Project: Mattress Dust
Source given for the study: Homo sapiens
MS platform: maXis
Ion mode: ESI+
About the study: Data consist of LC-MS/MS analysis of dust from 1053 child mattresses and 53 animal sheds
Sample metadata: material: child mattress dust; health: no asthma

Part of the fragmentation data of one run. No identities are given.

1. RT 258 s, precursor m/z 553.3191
95.0101 (44) / 115.9632 (47) / 117.9573 (92) / 553.3207 (999)

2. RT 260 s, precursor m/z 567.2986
495.2750 (33) / 509.2959 (153) / 510.2905 (56) / 565.2776 (60) / 567.2980 (999)

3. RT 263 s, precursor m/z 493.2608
421.2407 (77) / 435.2563 (204) / 436.2610 (78) / 493.2622 (999)

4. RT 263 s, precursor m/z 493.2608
421.2418 (95) / 435.2577 (183) / 493.2628 (999)

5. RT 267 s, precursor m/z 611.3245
553.3208 (119) / 554.3232 (53) / 609.3181 (48) / 611.3240 (999)

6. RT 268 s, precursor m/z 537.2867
465.2680 (83) / 466.2695 (71) / 479.2797 (149) / 480.2917 (40) / 537.2839 (999)

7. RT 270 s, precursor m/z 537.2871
465.2737 (32) / 477.2713 (33) / 479.2821 (139) / 480.2810 (55) / 537.2873 (999)

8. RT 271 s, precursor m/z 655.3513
597.3486 (49) / 653.3370 (62) / 655.3505 (999)

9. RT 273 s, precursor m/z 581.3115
523.3057 (137) / 581.3141 (999)

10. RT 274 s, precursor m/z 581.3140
509.2885 (48) / 523.3089 (101) / 524.3162 (62) / 581.3148 (999)

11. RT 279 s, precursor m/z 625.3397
553.3279 (53) / 567.3326 (103) / 568.3373 (50) / 625.3404 (999)

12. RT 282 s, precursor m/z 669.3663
611.3542 (53) / 612.3601 (55) / 669.3651 (999)

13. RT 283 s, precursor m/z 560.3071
133.0845 (96) / 144.0759 (51) / 166.0868 (67) / 177.1111 (84) / 557.3010 (71) / 557.8013 (88) / 560.3059 (999)

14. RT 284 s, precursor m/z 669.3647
611.3616 (79) / 612.3594 (102) / 667.3521 (54) / 669.3648 (999)

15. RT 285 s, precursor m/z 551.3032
115.9614 (162) / 117.9596 (100) / 119.9542 (63) / 133.9698 (55) / 479.2809 (85) / 493.2991 (130) / 549.2937 (55) / 551.3035 (999)

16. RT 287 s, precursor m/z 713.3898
311.0770 (54) / 713.3914 (999)

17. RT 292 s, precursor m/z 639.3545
581.3519 (55) / 639.3544 (999)

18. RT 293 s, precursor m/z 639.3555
133.0846 (101) / 144.0778 (62) / 177.1111 (110) / 581.3448 (54) / 639.3537 (999)

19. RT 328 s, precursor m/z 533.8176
135.0673 (58) / 174.0908 (60) / 177.1024 (94) / 216.1010 (53) / 217.1316 (68) / 219.1121 (159) / 220.1185 (113) / 244.0025 (98) / 255.0095 (69) / 489.1438 (153) / 490.1476 (78) / 491.1447 (112) / 531.1553 (999) / 532.1577 (606)

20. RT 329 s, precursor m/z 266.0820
118.0639 (300) / 119.0707 (220) / 132.0556 (272) / 134.0592 (296) / 135.0668 (270) / 136.0749 (346) / 146.0963 (288) / 158.9760 (999) / 160.9731 (791) / 162.0905 (267) / 174.0912 (227) / 245.0773 (421) / 255.0087 (365) / 257.0060 (218)

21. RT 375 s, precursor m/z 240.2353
130.9963 (52) / 183.1734 (145) / 184.1758 (38) / 240.2323 (999)

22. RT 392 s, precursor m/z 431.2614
139.0508 (45) / 296.2959 (40) / 403.1010 (40) / 431.2621 (999)

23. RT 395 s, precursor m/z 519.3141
375.2022 (42) / 519.3134 (999)

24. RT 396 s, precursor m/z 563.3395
563.3388 (999)

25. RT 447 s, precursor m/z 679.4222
679.4219 (999)

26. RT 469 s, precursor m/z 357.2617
102.0545 (35) / 130.0491 (75) / 148.0592 (66) / 282.2776 (55) / 296.2959 (334) / 297.2985 (64) / 357.2612 (999)

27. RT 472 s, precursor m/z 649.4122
133.0843 (47) / 649.4124 (999)

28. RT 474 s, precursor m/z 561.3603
145.0489 (62) / 225.0066 (44) / 385.2905 (112) / 467.2976 (136) / 485.3094 (45) / 561.3617 (999)

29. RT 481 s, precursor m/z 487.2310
142.9376 (122) / 352.3208 (56) / 365.1427 (87) / 367.2817 (126) / 383.1527 (67) / 401.1669 (54) / 407.2755 (43) / 419.1750 (131) / 437.1870 (84) / 487.2299 (999)

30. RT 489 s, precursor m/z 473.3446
115.9647 (99) / 117.9570 (68) / 133.0842 (79) / 183.0626 (52) / 227.2005 (458) / 228.2050 (85) / 287.1664 (55) / 473.3446 (999)

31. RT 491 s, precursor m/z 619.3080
133.0858 (19) / 499.3633 (86) / 500.3640 (48) / 539.3333 (21) / 619.3094 (999)

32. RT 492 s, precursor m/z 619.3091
177.1130 (29) / 499.3603 (46) / 500.3571 (18) / 617.3660 (29) / 619.3096 (999)

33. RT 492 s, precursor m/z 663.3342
543.3923 (73) / 544.3885 (25) / 563.4011 (20) / 663.3336 (999)

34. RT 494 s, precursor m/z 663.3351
133.0890 (16) / 177.1123 (16) / 543.3873 (34) / 561.3760 (22) / 663.3355 (999)

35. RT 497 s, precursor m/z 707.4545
229.2020 (41) / 707.4553 (999)

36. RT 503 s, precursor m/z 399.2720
283.2628 (196) / 284.2652 (31) / 399.2720 (999)

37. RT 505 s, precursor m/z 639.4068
227.2043 (16) / 639.4080 (999)

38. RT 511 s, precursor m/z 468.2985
133.0833 (68) / 144.0738 (55) / 177.1114 (75) / 221.1421 (47) / 265.1681 (45) / 333.1869 (55) / 343.1653 (40) / 361.1700 (41) / 377.2167 (47) / 379.1759 (60) / 385.1825 (59) / 465.3018 (56) / 465.7924 (49) / 468.2967 (999)

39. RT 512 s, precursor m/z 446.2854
173.0823 (71) / 283.2631 (66) / 289.1619 (123) / 333.1859 (80) / 377.2170 (68) / 419.2138 (90) / 421.2366 (72) / 443.3358 (93) / 443.7724 (67) / 444.3389 (148) / 446.2824 (999)

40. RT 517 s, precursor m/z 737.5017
737.5012 (999)

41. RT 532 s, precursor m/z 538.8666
133.0855 (602) / 144.0757 (723) / 166.0897 (803) / 177.1128 (892) / 333.1907 (999) / 340.3198 (668)

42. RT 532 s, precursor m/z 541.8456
133.0835 (165) / 177.1093 (85) / 333.1977 (124) / 340.3187 (79) / 541.8452 (999)

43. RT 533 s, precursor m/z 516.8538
133.0846 (999) / 144.0768 (525) / 166.0915 (284) / 177.1113 (907) / 289.1648 (367) / 331.1830 (312) / 333.1893 (594) / 377.2144 (286) / 378.2231 (390)

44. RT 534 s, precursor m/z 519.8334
133.0858 (179) / 144.0721 (152) / 162.9884 (100) / 177.1117 (88) / 178.9846 (79) / 289.1654 (117) / 333.1920 (111) / 359.2035 (266) / 375.2255 (82) / 517.3724 (867) / 519.8337 (999)

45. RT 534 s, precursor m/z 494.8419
133.0856 (758) / 144.0766 (566) / 166.0921 (366) / 177.1134 (999) / 178.1174 (288) / 289.1612 (410) / 333.1866 (329) / 375.2113 (285) / 377.2189 (467) / 413.2819 (394) / 427.2127 (463) / 481.2599 (267)

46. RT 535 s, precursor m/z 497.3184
133.0845 (70) / 144.0728 (74) / 166.0900 (58) / 177.1133 (123) / 199.0943 (41) / 289.1622 (40) / 333.1819 (50) / 377.2156 (41) / 419.2167 (38) / 427.2082 (43) / 481.2613 (80) / 494.3020 (55) / 497.3191 (999)

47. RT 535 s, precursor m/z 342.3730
298.3445 (38) / 342.3726 (999)

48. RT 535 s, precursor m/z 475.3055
133.0852 (148) / 144.0761 (52) / 177.1118 (80) / 289.1614 (55) / 311.2965 (55) / 333.1807 (81) / 375.2164 (91) / 472.2922 (83) / 473.3429 (651) / 475.3067 (999)

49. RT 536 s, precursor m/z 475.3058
133.0845 (83) / 144.0742 (82) / 282.2784 (70) / 289.1609 (66) / 333.1890 (154) / 375.2131 (110) / 377.2105 (97) / 473.3413 (583) / 475.3058 (999)

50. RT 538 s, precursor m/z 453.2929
144.0725 (102) / 162.0299 (160) / 177.1114 (117) / 377.2176 (122) / 450.7763 (119) / 453.2929 (999)

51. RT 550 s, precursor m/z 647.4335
184.0731 (17) / 255.2330 (23) / 256.2388 (36) / 647.4326 (999)

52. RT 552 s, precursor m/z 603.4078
255.2268 (11) / 256.2316 (23) / 257.2365 (11) / 375.2010 (14) / 483.3643 (15) / 603.4086 (999)

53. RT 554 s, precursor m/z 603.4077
133.0821 (34) / 483.3661 (58) / 603.4061 (999)

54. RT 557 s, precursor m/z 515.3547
513.3416 (43) / 515.3540 (999)

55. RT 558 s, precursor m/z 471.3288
311.2962 (57) / 312.2957 (54) / 469.3138 (71) / 471.3282 (999)

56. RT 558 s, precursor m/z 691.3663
571.4212 (33) / 572.4225 (24) / 691.3664 (999)

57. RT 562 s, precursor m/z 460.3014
333.1811 (109) / 457.7861 (94) / 460.3010 (999)

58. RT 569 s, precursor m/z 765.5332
283.2642 (49) / 765.5302 (999)

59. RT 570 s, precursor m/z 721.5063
283.2603 (18) / 721.5062 (999)

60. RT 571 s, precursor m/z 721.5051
133.0872 (19) / 721.5054 (999)
